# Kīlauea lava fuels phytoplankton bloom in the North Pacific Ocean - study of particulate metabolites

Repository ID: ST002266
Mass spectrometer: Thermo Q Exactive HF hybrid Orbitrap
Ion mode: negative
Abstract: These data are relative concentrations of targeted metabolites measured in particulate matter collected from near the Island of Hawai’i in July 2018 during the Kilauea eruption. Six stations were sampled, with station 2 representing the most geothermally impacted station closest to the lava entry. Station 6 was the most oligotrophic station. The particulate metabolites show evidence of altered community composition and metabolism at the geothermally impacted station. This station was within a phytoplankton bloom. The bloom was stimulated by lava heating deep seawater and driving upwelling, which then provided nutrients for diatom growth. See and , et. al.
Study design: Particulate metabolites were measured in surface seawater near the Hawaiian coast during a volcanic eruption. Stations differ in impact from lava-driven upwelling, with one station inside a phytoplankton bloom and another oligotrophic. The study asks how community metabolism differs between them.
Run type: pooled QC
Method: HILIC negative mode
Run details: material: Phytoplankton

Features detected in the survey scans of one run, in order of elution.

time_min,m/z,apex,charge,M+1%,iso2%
12.09,264.9431,5.1e4,-,-,-
12.11,350.0447,8.4e4,-,-,-
12.11,76.9969,6.3e4,-,-,-
12.11,246.0576,5.6e4,-,-,-
12.12,114.9351,3.2e5,-,-,-
12.14,139.0315,2.0e5,-,-,-
12.14,61.0169,1.1e5,-,-,-
12.15,158.0075,2.3e5,-,-,-
12.15,61.0093,8.6e4,-,-,-
12.15,218.9697,6.2e4,-,-,-
12.17,157.0150,3.1e5,-,-,-
12.17,312.8972,5.6e4,-,-,-
12.18,270.0662,9.9e4,-,-,-
12.18,162.9761,6.4e4,-,-,-
12.20,114.9352,2.9e5,-,-,-
12.20,118.0403,9.4e4,-,-,-
12.20,111.9258,6.2e4,-,-,-
12.23,60.8695,3.4e5,-,-,-
12.23,188.0560,2.4e5,-,-,-
12.23,131.0816,6.7e4,-,-,-
12.23,148.1124,5.0e4,-,-,-
12.23,103.9978,4.4e4,-,-,-
12.24,267.0725,9.2e4,-,-,-
12.24,60.9736,8.3e4,-,-,-
12.26,145.0501,9.8e4,-,-,-
12.26,227.7228,9.3e4,-,-,-
12.28,85.0283,7.6e4,-,-,-
12.29,61.0269,1.7e5,-,-,-
12.29,60.9573,9.3e4,-,-,-
12.29,138.0187,8.6e4,-,-,-
12.29,103.0390,8.2e4,-,-,-
12.29,87.0076,5.2e4,-,-,-
12.31,72.9919,5.2e4,-,-,-
12.32,302.0072,1.1e5,-,-,-
12.32,219.9695,7.9e4,-,-,-
12.32,283.6296,6.9e4,-,-,-
12.32,168.9159,6.2e4,-,-,-
12.32,175.0306,5.7e4,-,-,-
12.34,109.0397,1.8e5,-,-,-
12.34,170.9962,1.3e5,-,-,-
12.34,254.8823,8.8e4,-,-,-
12.34,133.0173,8.5e4,-,-,-
12.35,226.0542,3.2e5,-,-,-
12.35,194.9964,2.3e5,-,-,-
12.35,60.9734,8.8e4,-,-,-
12.37,203.9916,2.8e5,-,-,-
12.37,202.0031,2.4e5,-,-,-
12.37,315.0692,1.5e5,-,-,-
12.37,61.0106,1.0e5,-,-,-
12.38,214.0804,2.4e5,-,-,-
12.38,335.0990,2.3e5,-,-,-
12.38,107.0352,2.2e5,-,-,-
12.38,244.0164,2.2e5,-,-,-
12.38,205.9888,1.1e5,-,-,-
12.38,157.9971,7.7e4,-,-,-
12.38,118.0402,5.6e4,-,-,-
12.40,60.8694,3.3e5,-,-,-
12.40,114.9352,3.0e5,-,-,-
12.40,214.0207,1.4e5,-,-,-
12.40,89.0233,7.8e4,-,-,-
12.40,161.9793,4.9e4,-,-,-
12.41,228.0701,8.9e4,-,-,-
12.41,98.0236,7.7e4,-,-,-
12.43,110.9842,7.8e4,-,-,-
12.43,212.8727,4.9e4,-,-,-
12.44,78.9579,1.3e5,-,-,-
12.44,435.0738,1.2e5,-,-,-
12.44,103.9884,9.8e4,-,-,-
12.44,60.9740,9.4e4,-,-,-
12.46,391.1234,3.2e5,-,-,-
12.46,388.1232,1.7e5,-,-,-
12.46,170.8327,1.0e5,-,-,-
12.46,211.2818,5.9e4,-,-,-
12.46,112.9982,4.5e4,-,-,-
12.47,60.8693,3.3e5,-,-,-
12.47,375.1190,2.9e5,-,-,-
12.47,341.1093,2.1e5,-,-,-
12.47,399.1550,1.8e5,-,-,-
12.47,433.0760,1.4e5,-,-,-
12.47,227.7198,1.1e5,-,-,-
12.47,377.0862,7.8e4,-,-,-
12.49,355.1542,9.8e4,-,-,-
12.49,411.0957,6.3e4,-,-,-
12.49,111.9258,5.7e4,-,-,-
12.49,71.0126,5.5e4,-,-,-
12.51,87.0076,7.9e4,-,-,-
12.51,193.9728,7.7e4,-,-,-
12.51,129.0547,7.2e4,-,-,-
12.52,136.8908,1.6e5,-,-,-
12.52,126.9026,6.7e4,-,-,-
12.52,218.9697,5.6e4,-,-,-
12.52,167.8361,5.6e4,-,-,-
12.54,107.0352,2.0e5,-,-,-
12.54,109.0397,1.9e5,-,-,-
12.54,132.0557,1.5e5,-,-,-
12.54,84.0079,6.5e4,-,-,-
12.54,111.0189,6.0e4,-,-,-
12.55,83.0239,2.3e5,-,-,-
12.55,91.0290,1.1e5,-,-,-
12.55,145.0510,6.4e4,-,-,-
12.57,101.0597,1.3e5,-,-,-
12.58,429.1256,1.3e5,-,-,-
12.58,227.7224,9.4e4,-,-,-
12.60,210.9380,1.2e5,-,-,-
12.63,172.0096,2.1e5,-,-,-
12.63,88.0393,1.2e5,-,-,-
12.64,176.9562,8.1e4,-,-,-
12.64,237.0616,7.8e4,-,-,-
12.66,61.0169,1.5e5,-,-,-
12.66,60.9568,1.1e5,-,-,-
12.67,60.9671,7.6e4,-,-,-
12.69,131.0340,1.6e5,-,-,-
12.69,95.9566,5.5e4,-,-,-
12.69,312.3977,4.8e4,-,-,-
12.71,129.0911,9.1e4,-,-,-
12.72,161.0448,1.4e5,-,-,-
12.74,114.9352,3.0e5,-,-,-
12.74,222.9299,7.8e4,-,-,-
12.74,162.9761,6.8e4,-,-,-
12.75,60.8695,3.1e5,-,-,-
12.75,311.8971,6.7e4,-,-,-
12.77,110.9842,5.9e4,-,-,-
12.78,61.1147,3.5e5,-,-,-
12.78,227.7217,1.1e5,-,-,-
12.78,157.9972,6.9e4,-,-,-
12.80,218.9697,8.1e4,-,-,-
12.80,312.8972,6.6e4,-,-,-
12.81,115.0390,1.5e5,-,-,-
12.81,60.9576,7.6e4,-,-,-
12.81,161.9793,6.1e4,-,-,-
12.83,143.1069,1.7e5,-,-,-
12.83,84.0079,8.0e4,-,-,-
12.84,140.9647,8.2e4,-,-,-
12.84,210.9381,7.5e4,-,-,-
12.86,83.0239,2.2e5,-,-,-
12.86,61.0272,1.5e5,-,-,-
12.86,61.0103,7.6e4,-,-,-
12.86,305.8969,7.3e4,-,-,-
12.86,190.9183,6.1e4,-,-,-
12.87,96.9534,7.3e4,-,-,-
12.92,61.0024,1.9e5,-,-,-
12.92,270.0663,8.3e4,-,-,-
12.94,87.0076,5.3e4,-,-,-
12.95,227.7193,1.1e5,-,-,-
12.97,91.0209,1.7e5,-,-,-
12.97,91.0290,1.5e5,-,-,-
12.97,92.0243,1.1e5,-,-,-
12.97,85.0283,9.8e4,-,-,-
12.97,130.0402,5.5e4,-,-,-
12.98,107.0353,2.9e5,-,-,-
12.98,214.0807,2.7e5,-,-,-
12.98,109.0397,2.1e5,-,-,-
13.01,61.0098,1.3e5,-,-,-
13.01,161.9793,6.8e4,-,-,-
13.03,264.9433,8.0e4,-,-,-
13.03,310.8981,7.8e4,-,-,-
13.04,102.0265,1.5e5,-,-,-
13.04,284.2680,6.9e4,-,-,-
13.06,120.0371,1.3e5,-,-,-
13.06,164.9388,6.0e4,-,-,-
13.07,73.0283,2.6e5,-,-,-
13.07,117.0397,2.1e5,-,-,-
13.07,170.9963,7.7e4,-,-,-
13.09,191.9752,2.1e5,-,-,-
13.09,147.0291,1.5e5,-,-,-
13.09,227.7225,1.1e5,-,-,-
13.09,606.0752,1.1e5,-,-,-
13.09,60.9733,9.9e4,-,-,-
13.09,157.9971,7.5e4,-,-,-
13.09,210.9383,6.8e4,-,-,-
13.11,319.8860,6.7e4,-,-,-
13.12,184.0069,2.0e5,-,-,-
13.12,421.0761,9.6e4,-,-,-
13.12,111.0190,7.1e4,-,-,-
13.14,60.8693,2.9e5,-,-,-
13.14,311.3984,8.9e4,-,-,-
13.14,140.9647,8.4e4,-,-,-
13.15,212.8726,6.4e4,-,-,-
13.18,61.0094,1.1e5,-,-,-
13.18,171.1384,7.9e4,-,-,-
13.18,162.9760,6.7e4,-,-,-
13.20,323.0289,1.7e5,-,-,-
13.20,61.0359,1.4e5,-,-,-
13.20,207.9530,9.6e4,-,-,-
13.20,270.0662,8.3e4,-,-,-
13.20,211.2816,8.1e4,-,-,-
13.20,283.6297,7.9e4,-,-,-
13.20,133.0173,7.6e4,-,-,-
13.21,157.0116,6.9e4,-,-,-
13.21,193.9728,6.9e4,-,-,-
13.21,170.0091,6.7e4,-,-,-
13.23,101.0233,2.0e5,-,-,-
13.23,276.9886,1.1e5,-,-,-
13.23,176.9562,1.1e5,-,-,-
13.24,145.0134,3.2e5,-,-,-
13.24,61.0269,1.8e5,-,-,-
13.24,104.9852,1.1e5,-,-,-
13.24,167.9966,1.0e5,-,-,-
13.24,138.0188,8.6e4,-,-,-
13.24,154.9467,6.3e4,-,-,-
